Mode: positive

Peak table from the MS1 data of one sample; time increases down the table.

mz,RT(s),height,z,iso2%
511.488,1024,8.0e1,-,-
611.181,1024,6.2e1,-,-
349.290,1024,5.0e1,-,-
674.634,1025,1.1e2,-,-
533.474,1025,9.0e1,-,-
547.489,1025,8.9e1,-,-
502.416,1025,7.6e1,-,-
555.559,1025,4.7e1,-,-
760.208,1025,1.2e2,1,-
712.606,1025,1.0e2,1,-
490.413,1025,9.5e1,-,-
497.479,1025,6.4e1,-,-
354.285,1025,5.8e1,-,-
291.251,1025,5.6e1,-,-
660.488,1025,5.4e1,-,-
674.494,1025,4.9e1,-,-
426.390,1025,4.4e1,-,-
716.702,1025,4.2e1,-,-
774.222,1025,3.8e1,-,-
366.318,1026,1.1e2,-,-
503.415,1026,1.0e2,-,-
638.517,1026,7.6e1,-,-
790.590,1026,7.0e1,-,-
793.553,1026,6.1e1,-,-
611.171,1026,5.5e1,-,-
810.689,1026,4.4e1,-,-
493.427,1026,1.2e2,-,-
473.361,1026,1.2e2,-,-
424.363,1026,1.2e2,-,-
551.515,1026,1.2e2,-,-
543.437,1026,1.1e2,-,-
505.435,1026,1.1e2,-,-
553.533,1026,1.0e2,-,-
747.546,1026,6.8e1,-,-
448.369,1026,6.3e1,-,-
368.306,1026,5.4e1,-,-
770.636,1026,4.7e1,-,-
229.140,1026,3.7e1,-,-
506.453,1027,1.2e2,-,-
613.512,1027,1.1e2,-,-
539.506,1027,1.1e2,-,-
492.434,1027,1.1e2,-,-
415.297,1027,1.1e2,-,-
495.453,1027,1.0e2,-,-
464.403,1027,9.1e1,-,-
471.356,1027,7.5e1,-,-
619.442,1027,6.4e1,-,-
422.364,1027,5.8e1,-,-
369.318,1027,4.3e1,-,-
406.319,1027,3.6e1,-,-
521.469,1027,1.2e2,-,-
563.518,1027,1.2e2,-,-
532.466,1027,1.2e2,-,-
505.428,1027,1.1e2,-,-
479.420,1027,1.1e2,-,-
545.460,1027,1.1e2,-,-
540.530,1027,1.1e2,-,-
465.395,1027,1.0e2,-,-
395.333,1027,7.9e1,-,-
405.311,1027,7.7e1,-,-
498.487,1027,7.0e1,-,-
381.315,1027,6.5e1,-,-
403.296,1027,6.4e1,-,-
460.374,1027,5.4e1,-,-
577.373,1027,5.1e1,-,-
458.345,1027,4.7e1,-,-
833.635,1027,3.6e1,-,-
533.468,1028,1.2e2,-,-
650.631,1028,1.1e2,-,-
451.384,1028,1.1e2,-,-
544.454,1028,1.0e2,-,-
439.386,1028,9.6e1,-,-
408.351,1028,7.6e1,-,-
488.391,1028,6.9e1,-,-
402.290,1028,5.6e1,-,-
457.352,1028,5.6e1,-,-
898.747,1028,4.5e1,-,-
382.326,1028,4.2e1,-,-
487.373,1028,1.2e2,-,-
559.473,1028,1.1e2,-,-
690.667,1028,8.1e1,-,-
686.525,1028,5.1e1,-,-
649.605,1029,1.1e2,-,-
543.444,1029,1.1e2,-,-
512.509,1029,9.0e1,-,-
399.313,1029,7.9e1,-,-
645.597,1029,7.5e1,-,-
692.682,1029,6.7e1,-,-
625.625,1029,6.2e1,-,-
336.294,1029,5.5e1,-,-
689.646,1029,5.1e1,-,-
215.129,1029,5.1e1,-,-
484.488,1029,4.0e1,-,-
616.458,1029,1.0e2,-,-
540.437,1029,8.9e1,-,-
371.280,1029,8.1e1,-,-
313.233,1029,6.8e1,-,-
727.620,1029,5.9e1,-,-
767.642,1029,5.9e1,-,-
611.623,1029,5.7e1,-,-
